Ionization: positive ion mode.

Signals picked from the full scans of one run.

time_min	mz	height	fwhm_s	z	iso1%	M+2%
17.23	538.482	7.0e1	5	-	-	-
17.23	609.556	6.7e1	8	-	-	-
17.23	574.483	6.0e1	16	-	-	-
17.23	600.500	5.8e1	13	-	-	-
17.23	734.691	5.0e1	5	-	-	-
17.23	696.599	5.0e1	7	-	-	-
17.23	362.909	4.3e1	10	-	-	-
17.23	182.186	3.9e1	18	-	-	-
17.23	572.466	3.9e1	11	-	-	-
17.23	557.440	3.1e1	3	-	-	-
17.23	506.421	3.0e1	4	-	-	-
17.23	741.615	2.1e1	4	-	-	-
17.23	480.419	2.1e1	6	-	-	-
17.23	607.547	7.8e1	7	-	-	-
17.23	656.554	6.4e1	3	-	-	-
17.23	670.548	5.6e1	4	1	62	-
17.23	587.477	4.4e1	8	-	-	-
17.23	677.593	4.3e1	6	-	-	-
17.23	545.432	2.8e1	4	-	-	-
17.23	605.853	1.9e1	7	-	-	-
17.24	674.593	8.7e1	8	-	-	-
17.24	554.518	7.4e1	14	-	-	-
17.24	588.498	6.7e1	5	-	-	-
17.24	595.555	6.4e1	5	-	-	-
17.24	565.503	5.5e1	5	-	-	-
17.24	443.299	5.0e1	13	-	-	-
17.24	570.537	4.0e1	6	-	-	-
17.25	617.521	6.6e1	4	-	-	-
17.25	633.548	6.4e1	3	-	-	-
17.25	700.609	6.2e1	3	-	-	-
17.25	553.500	5.6e1	17	-	-	-
17.25	645.558	4.9e1	4	-	-	-
17.25	532.445	2.8e1	4	-	-	-
17.25	811.589	2.1e1	4	-	-	-
17.26	821.471	8.1e1	3	-	-	-
17.26	562.491	7.1e1	7	-	-	-
17.26	718.643	6.7e1	5	-	-	-
17.26	705.638	3.8e1	3	-	-	-
17.26	494.420	2.5e1	6	-	-	-
17.27	624.591	8.2e1	4	-	-	-
17.27	676.612	8.2e1	6	-	-	-
17.27	129.990	4.6e1	22	-	-	-
17.27	732.633	4.3e1	4	-	-	-
17.27	399.289	3.8e1	8	-	-	-
17.27	469.894	3.6e1	9	-	-	-
17.27	561.463	3.4e1	11	-	-	-
17.27	639.620	2.9e1	3	-	-	-
17.27	634.830	1.8e1	4	-	-	-
17.27	493.413	1.7e1	6	-	-	-
17.27	768.663	1.4e1	6	-	-	-
17.28	680.617	7.0e1	5	-	-	-
17.28	661.571	6.3e1	4	-	-	-
17.28	732.652	4.6e1	6	-	-	-
17.28	551.489	4.2e1	7	-	-	-
17.28	785.589	2.6e1	5	-	-	-
17.28	672.581	6.8e1	20	-	-	-
17.28	575.487	5.0e1	5	-	-	-
17.28	537.473	4.1e1	10	-	-	-
17.28	744.643	3.5e1	5	-	-	-
17.28	799.672	1.3e1	5	-	-	-
17.29	660.591	8.1e1	4	-	-	-
17.29	605.526	7.2e1	4	-	-	-
17.29	591.510	6.9e1	7	-	-	-
17.29	659.572	5.6e1	3	-	-	-
17.29	613.499	4.2e1	4	-	-	-
17.29	776.471	4.1e1	4	-	-	-
17.29	487.339	3.8e1	3	-	-	-
17.29	598.574	3.8e1	3	-	-	-
17.29	566.843	2.8e1	9	-	-	-
17.29	484.455	2.0e1	5	-	-	-
17.29	471.294	1.7e1	5	-	-	-
17.29	503.383	1.3e1	4	-	-	-
17.30	522.461	5.6e1	22	-	-	-
17.30	642.543	5.6e1	5	-	-	-
17.30	668.574	5.1e1	6	-	-	-
17.30	677.612	4.4e1	4	-	-	-
17.30	728.640	3.5e1	10	-	-	-
17.31	643.528	4.9e1	6	-	-	-
17.31	710.610	4.8e1	4	-	-	-
17.32	576.506	7.9e1	16	-	-	-
17.32	649.581	6.4e1	10	-	-	-
17.32	686.468	6.3e1	4	-	-	-
17.32	536.484	5.6e1	4	-	-	-
17.32	584.560	4.6e1	5	-	-	-
17.32	129.988	4.5e1	7	-	-	-
17.32	229.134	4.2e1	4	-	-	-
17.32	713.613	2.4e1	10	-	-	-
17.33	563.486	5.3e1	8	-	-	-
17.33	584.547	4.2e1	5	-	-	-
17.33	102.097	1.8e1	4	-	-	-
17.33	508.893	1.6e1	8	-	-	-
17.34	630.531	7.9e1	5	-	-	-
17.34	588.506	7.3e1	5	-	-	-
17.34	554.514	7.1e1	5	-	-	-
17.34	617.511	6.9e1	7	-	-	-
17.34	583.550	6.1e1	8	-	-	-
17.34	619.552	5.9e1	5	-	-	-
17.34	589.496	5.0e1	10	-	-	-
17.34	693.616	4.0e1	6	-	-	-
17.34	598.469	3.4e1	4	-	-	-
17.34	541.498	3.3e1	5	-	-	-
17.34	545.436	3.1e1	4	-	-	-
17.34	528.507	2.8e1	18	-	-	-
17.34	494.434	2.7e1	6	-	-	-
17.34	103.958	1.8e1	4	-	-	-
17.34	567.517	5.8e1	18	-	-	-
17.34	698.593	4.7e1	7	-	-	-
17.34	186.146	1.9e1	14	-	-	-
17.34	751.447	1.5e1	4	-	-	-
17.34	940.533	1.5e1	4	-	-	-
17.35	602.515	7.1e1	20	-	-	-
17.35	362.903	4.3e1	6	-	-	-
17.35	512.477	3.6e1	4	-	-	-
17.35	480.409	2.7e1	8	-	-	-
17.36	430.883	5.9e1	6	-	-	-
17.36	600.501	5.0e1	5	-	-	-
17.36	532.437	3.6e1	4	-	-	-
17.36	773.729	2.3e1	7	-	-	-
17.36	619.388	1.5e1	4	-	-	-
17.37	607.537	8.2e1	4	-	-	-
17.37	614.510	6.1e1	6	-	-	-
17.37	556.539	4.0e1	8	-	-	-
17.37	455.285	3.7e1	11	-	-	-
17.37	492.413	2.2e1	4	-	-	-
17.37	484.446	2.1e1	4	-	-	-
17.37	541.523	1.6e1	3	-	-	-
17.37	816.512	1.6e1	5	-	-	-
17.37	491.394	1.5e1	6	-	-	-
17.38	686.587	5.6e1	4	-	-	-
17.38	563.482	4.6e1	8	-	-	-
17.38	535.456	3.3e1	6	-	-	-
17.38	433.309	2.6e1	4	-	-	-
17.39	551.482	5.5e1	6	-	-	-
17.39	587.480	4.9e1	12	-	-	-
17.39	539.495	3.9e1	7	-	-	-
17.39	546.464	3.7e1	5	-	-	-
17.39	1022.544	2.8e1	4	-	-	-
17.39	605.850	2.5e1	6	-	-	-
17.39	642.536	5.6e1	5	-	-	-
17.39	657.548	5.0e1	5	-	-	-
17.39	673.583	5.0e1	12	-	-	-
17.39	549.467	4.7e1	23	-	-	-
17.39	362.909	3.9e1	6	-	-	-
17.39	511.462	3.9e1	5	-	-	-
17.39	182.186	3.6e1	9	-	-	-
17.39	537.867	2.3e1	7	-	-	-
17.39	514.495	1.8e1	3	-	-	-
17.40	581.531	6.8e1	12	-	-	-
17.40	579.516	6.3e1	12	-	-	-
17.40	720.628	5.6e1	5	-	-	-
17.40	665.620	5.4e1	8	-	-	-
17.40	726.614	3.8e1	7	-	-	-
17.40	523.469	3.2e1	7	-	-	-
17.40	464.368	2.0e1	7	-	-	-
17.40	500.471	1.8e1	6	-	-	-
17.41	588.498	6.6e1	14	-	-	-
17.41	686.473	5.3e1	5	-	-	-
17.41	716.639	5.1e1	7	-	-	-
17.41	546.452	4.5e1	14	-	-	-
17.41	561.472	4.5e1	10	-	-	-
17.41	1021.554	4.3e1	4	-	-	-
17.41	229.135	3.5e1	17	-	-	-
17.41	535.469	3.1e1	7	-	-	-
17.41	146.979	3.0e1	6	-	-	-
17.41	518.427	2.8e1	5	-	-	-
17.41	544.440	2.7e1	5	-	-	-
17.42	554.520	8.1e1	11	-	-	-
17.42	602.506	7.9e1	5	-	-	-
17.42	538.492	7.2e1	11	-	-	-
17.42	706.641	6.5e1	5	-	-	-
17.42	675.578	4.3e1	5	-	-	-
17.43	582.544	8.3e1	3	-	-	-
17.43	630.529	8.1e1	4	-	-	-
17.43	607.546	7.9e1	21	-	-	-
17.43	619.541	6.6e1	20	-	-	-
17.43	688.594	6.5e1	4	-	-	-
17.43	682.578	5.3e1	5	-	-	-
17.43	731.642	3.4e1	4	-	-	-
17.43	506.432	3.2e1	11	-	-	-
17.43	487.339	2.8e1	4	-	-	-
17.43	484.463	2.4e1	5	-	-	-
17.43	802.740	2.3e1	6	-	-	-
17.43	339.320	1.7e1	4	-	-	-
17.44	674.592	8.2e1	6	-	-	-
17.44	609.557	6.6e1	7	-	-	-
17.44	643.534	4.7e1	5	-	-	-
17.44	701.645	2.0e1	4	-	-	-
17.44	556.435	1.8e1	5	-	-	-
17.44	457.274	1.7e1	5	-	-	-
17.45	658.564	7.1e1	17	-	-	-
17.45	692.617	6.5e1	4	-	-	-
17.45	536.473	6.3e1	10	-	-	-
17.45	631.529	6.2e1	4	-	-	-
17.45	797.465	5.8e1	3	-	-	-
17.45	656.547	4.8e1	5	-	-	-
17.45	693.653	3.6e1	4	-	-	-
17.45	566.852	2.9e1	3	-	-	-
17.45	527.501	2.0e1	8	-	-	-
17.45	470.430	1.6e1	6	-	-	-
17.45	684.584	4.6e1	9	-	-	-
17.45	558.462	3.3e1	7	-	-	-
17.45	699.583	3.2e1	5	-	-	-
17.45	740.638	3.1e1	5	-	-	-
17.45	217.099	2.2e1	8	-	-	-
17.45	847.613	1.3e1	5	-	-	-
17.46	664.606	7.9e1	3	-	-	-
17.46	540.510	6.7e1	6	-	-	-
17.46	565.512	5.3e1	5	-	-	-
17.46	628.528	4.8e1	7	-	-	-
17.46	696.593	4.7e1	11	-	-	-
17.46	670.561	4.3e1	6	-	-	-
17.46	498.858	2.5e1	9	-	-	-
17.46	504.425	1.7e1	4	-	-	-
17.47	646.575	8.7e1	3	-	-	-
17.47	644.541	7.7e1	7	-	-	-
17.47	595.548	6.4e1	12	-	-	-
17.47	599.469	3.9e1	5	-	-	-
17.47	525.483	3.8e1	6	-	-	-
17.47	728.634	3.7e1	4	-	-	-
17.47	146.983	2.9e1	5	-	-	-
17.47	494.440	2.8e1	9	-	-	-
17.47	634.819	2.2e1	4	-	-	-
17.47	1023.544	1.7e1	8	-	-	-
17.48	605.533	8.1e1	6	-	-	-
17.48	647.569	6.0e1	3	-	-	-
17.48	603.510	5.8e1	13	-	-	-
17.48	642.531	4.9e1	3	-	-	-
17.48	535.448	3.1e1	3	-	-	-
17.48	528.524	3.0e1	4	-	-	-
17.48	823.464	3.0e1	6	-	-	-
17.49	680.611	7.6e1	4	-	-	-
17.49	649.586	6.4e1	15	-	-	-
17.49	575.480	6.0e1	9	-	-	-
17.49	574.483	6.0e1	8	-	-	-
17.49	702.617	5.8e1	4	-	-	-
17.49	559.447	3.8e1	4	-	-	-
17.49	667.624	3.1e1	3	-	-	-
17.49	419.287	3.0e1	6	-	-	-
17.49	541.516	2.1e1	4	-	-	-
17.49	605.841	1.7e1	3	-	-	-
17.50	633.546	6.8e1	6	-	-	-
17.50	617.513	6.5e1	5	-	-	-
17.50	629.534	4.7e1	10	-	-	-
17.50	669.566	4.5e1	4	-	-	-
17.50	615.511	4.1e1	2	-	-	-
17.50	443.302	2.7e1	5	-	-	-
17.50	873.648	1.3e1	4	-	-	-
17.50	576.505	7.8e1	14	-	-	-
17.50	700.594	5.5e1	7	-	-	-
17.50	586.488	5.4e1	7	-	-	-
17.50	716.616	5.3e1	5	-	-	-
17.50	629.520	5.1e1	17	-	-	-
17.50	129.991	4.9e1	9	-	-	-
17.50	627.508	4.6e1	4	-	-	-
17.50	669.550	3.2e1	7	-	-	-
17.50	304.957	2.7e1	10	-	-	-
17.50	763.668	1.9e1	5	-	-	-
17.51	538.490	7.7e1	12	-	-	-
17.51	644.550	7.2e1	21	-	-	-
17.51	690.619	6.9e1	11	-	-	-
17.51	694.622	5.5e1	4	-	-	-
17.51	682.593	5.4e1	9	-	-	-
17.51	684.574	5.2e1	5	-	-	-
17.51	687.590	3.7e1	5	-	-	-
17.51	724.609	3.5e1	7	-	-	-
17.51	886.542	1.5e1	5	-	-	-
17.52	676.602	7.6e1	11	-	-	-
17.52	623.571	6.9e1	6	-	-	-
17.52	540.502	6.0e1	6	-	-	-
17.52	524.480	5.7e1	14	-	-	-
17.52	534.456	4.2e1	15	-	-	-
17.52	689.614	3.9e1	3	-	-	-
17.52	547.450	3.8e1	6	-	-	-
17.53	662.593	8.2e1	6	-	-	-
17.53	593.526	7.9e1	19	-	-	-
17.53	630.532	7.5e1	3	-	-	-
17.53	674.591	7.4e1	14	-	-	-
17.53	645.554	6.4e1	7	-	-	-
17.53	647.566	6.0e1	5	-	-	-
17.53	642.533	5.5e1	4	-	-	-
17.53	526.487	4.8e1	7	-	-	-
17.53	587.481	4.6e1	6	-	-	-
17.53	532.436	3.6e1	10	-	-	-
17.53	496.449	3.2e1	14	-	-	-
17.53	570.554	3.0e1	4	-	-	-
17.53	542.524	2.8e1	6	-	-	-
17.53	186.146	1.8e1	3	-	-	-
17.54	563.482	4.9e1	8	-	-	-
17.54	698.595	4.6e1	4	-	-	-
17.54	712.599	3.7e1	6	-	-	-
17.54	492.414	2.6e1	5	-	-	-
17.54	544.449	2.5e1	5	-	-	-
17.55	605.523	7.1e1	12	-	-	-
17.55	609.551	7.1e1	4	-	-	-
17.55	562.492	7.0e1	16	-	-	-
17.55	663.597	6.0e1	6	-	-	-
17.55	626.550	5.7e1	4	-	-	-
17.55	273.155	4.3e1	5	-	-	-
17.55	752.650	3.3e1	5	-	-	-
17.55	555.513	3.0e1	9	-	-	-
17.55	489.399	1.4e1	4	-	-	-
17.55	745.557	1.4e1	6	-	-	-
17.56	553.501	5.7e1	5	-	-	-
17.56	561.460	3.9e1	6	-	-	-
17.56	182.189	3.7e1	5	-	-	-
17.56	683.580	3.7e1	4	-	-	-
17.56	709.620	3.0e1	3	-	-	-
17.56	498.450	2.5e1	4	-	-	-
17.56	537.863	2.5e1	5	-	-	-
17.56	479.404	1.6e1	5	-	-	-
17.56	602.507	7.2e1	3	-	-	-
17.56	550.493	6.8e1	6	-	-	-
17.56	672.575	6.3e1	7	-	-	-
17.56	338.322	5.4e1	9	-	-	-
17.56	589.502	4.6e1	5	-	-	-
17.56	673.583	4.4e1	11	-	-	-
17.56	742.649	2.5e1	4	-	-	-
17.56	507.420	2.2e1	8	-	-	-
17.57	429.341	7.1e1	3	-	-	-
17.57	619.543	6.4e1	5	-	-	-
17.57	595.540	6.2e1	7	-	-	-
17.58	652.604	7.0e1	8	-	-	-
17.58	588.509	5.6e1	5	-	-	-
17.58	684.591	4.3e1	5	-	-	-
17.58	537.469	3.2e1	5	-	-	-
17.58	541.502	2.8e1	6	-	-	-
17.58	170.094	1.7e1	4	-	-	-
17.59	614.507	5.1e1	3	-	-	-
17.59	700.597	4.7e1	5	-	-	-
17.59	642.548	4.1e1	4	-	-	-
17.59	573.462	3.5e1	5	-	-	-
17.59	215.122	2.6e1	7	-	-	-
17.59	518.427	2.2e1	5	-	-	-
17.60	105.958	4.5e1	4	-	-	-
17.60	102.131	4.2e1	7	-	-	-
17.60	561.467	3.6e1	7	-	-	-
17.60	611.599	2.7e1	4	-	-	-
17.60	443.304	1.7e1	3	-	-	-
17.61	590.521	8.4e1	3	1	57	-
17.61	186.146	4.3e1	4	-	-	-
17.61	671.569	3.2e1	6	-	-	-
17.61	786.608	2.6e1	4	-	-	-
17.61	498.458	2.5e1	7	-	-	-
17.61	482.420	1.9e1	4	-	-	-
17.61	511.462	1.9e1	4	-	-	-
17.61	784.675	1.5e1	5	-	-	-
17.61	273.160	4.3e1	4	-	-	-
17.61	653.532	3.2e1	2	-	-	-
17.61	197.972	2.3e1	3	-	-	-
17.62	637.561	7.1e1	4	-	-	-
17.62	639.480	2.1e1	3	-	-	-
17.62	471.284	1.9e1	4	-	-	-
17.63	576.497	6.6e1	11	-	-	-
17.63	602.515	6.2e1	9	-	-	-
17.63	641.517	3.6e1	5	-	-	-
17.64	676.614	6.7e1	3	-	-	-
17.64	720.629	5.6e1	5	-	-	-
17.64	666.760	4.5e1	5	-	-	-
17.64	539.485	3.7e1	6	-	-	-
17.64	773.756	2.4e1	4	-	-	-
17.64	970.610	1.7e1	4	-	-	-
17.64	837.640	1.5e1	6	-	-	-
17.65	624.585	7.3e1	5	-	-	-
17.65	708.638	5.4e1	8	-	-	-
17.65	718.632	5.1e1	5	-	-	-
17.65	572.471	2.6e1	3	-	-	-
17.65	754.620	2.4e1	9	-	-	-
17.66	741.810	7.0e1	9	-	-	-
17.66	605.849	6.0e1	10	-	-	-
17.66	441.275	4.4e1	11	-	-	-
17.66	673.561	3.8e1	4	-	-	-
17.66	629.506	3.6e1	5	-	-	-
17.66	598.788	2.2e1	6	-	-	-
17.67	129.988	4.6e1	13	-	-	-
17.67	589.486	4.2e1	7	-	-	-
17.67	599.474	3.8e1	4	-	-	-
17.67	839.753	3.4e1	4	-	-	-
17.67	1221.638	2.7e1	6	-	-	-
17.67	1181.601	1.8e1	4	-	-	-
17.67	505.413	1.6e1	4	-	-	-
17.67	620.554	8.1e1	4	-	-	-
17.67	673.831	6.9e1	11	-	-	-
17.67	1042.694	6.8e1	6	-	-	-
17.67	672.567	5.6e1	4	-	-	-
17.67	945.752	5.2e1	6	-	-	-
17.67	621.569	4.6e1	4	-	-	-
17.67	657.541	4.2e1	4	-	-	-
17.67	560.469	4.1e1	5	-	-	-
17.67	1149.687	3.9e1	4	-	-	-
17.67	740.612	2.6e1	3	-	-	-
17.67	954.661	1.7e1	3	-	-	-
17.68	802.719	8.2e1	6	-	-	-
17.68	469.895	7.6e1	9	-	-	-
17.68	938.682	5.7e1	11	-	-	-
17.68	1246.634	5.3e1	9	-	-	-
17.68	668.579	5.2e1	3	-	-	-
17.68	722.621	4.3e1	5	-	-	-
17.68	1022.565	4.0e1	9	-	-	-
17.68	699.595	2.4e1	5	-	-	-
17.68	768.651	2.2e1	8	-	-	-
